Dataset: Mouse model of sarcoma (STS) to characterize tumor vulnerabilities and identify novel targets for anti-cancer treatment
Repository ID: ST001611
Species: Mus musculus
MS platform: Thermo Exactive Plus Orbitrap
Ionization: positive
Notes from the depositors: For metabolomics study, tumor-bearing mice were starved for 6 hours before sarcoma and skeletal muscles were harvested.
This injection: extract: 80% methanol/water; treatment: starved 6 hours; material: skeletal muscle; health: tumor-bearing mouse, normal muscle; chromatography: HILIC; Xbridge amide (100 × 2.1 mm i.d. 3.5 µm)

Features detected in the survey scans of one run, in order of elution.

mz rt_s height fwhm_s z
704.736 541 9.0e4 5 -
848.739 541 8.8e4 8 -
892.734 541 8.7e4 7 -
317.869 541 8.0e4 8 -
686.836 541 8.0e4 8 -
334.865 541 7.9e4 16 -
132.211 541 7.8e4 8 -
184.886 541 7.8e4 15 -
70.089 541 7.6e4 6 -
670.860 541 7.5e4 8 -
282.863 541 6.5e4 9 -
786.204 541 4.3e4 8 -
107.717 541 4.1e4 9 -
716.749 542 4.2e5 10 1
617.772 542 4.2e5 10 -
416.856 542 4.1e5 10 -
866.715 542 4.0e5 10 1
669.764 542 3.5e5 12 -
708.829 542 3.4e5 10 1
767.741 542 3.3e5 10 -
695.782 542 3.3e5 9 -
572.781 542 2.9e5 13 -
745.771 542 2.8e5 8 1
647.792 542 2.7e5 9 1
646.793 542 2.5e5 9 -
748.763 542 2.2e5 13 -
813.726 542 1.9e5 9 -
794.758 542 1.9e5 6 1
785.705 542 1.7e5 14 -
846.740 542 1.5e5 12 -
597.805 542 1.5e5 8 -
834.693 542 1.4e5 12 -
74.084 542 1.3e5 9 -
375.831 542 1.3e5 15 -
474.907 542 1.3e5 14 -
784.706 542 1.3e5 12 -
843.746 542 1.2e5 6 -
696.283 542 1.2e5 8 -
848.699 542 1.2e5 9 -
136.918 542 1.2e5 8 -
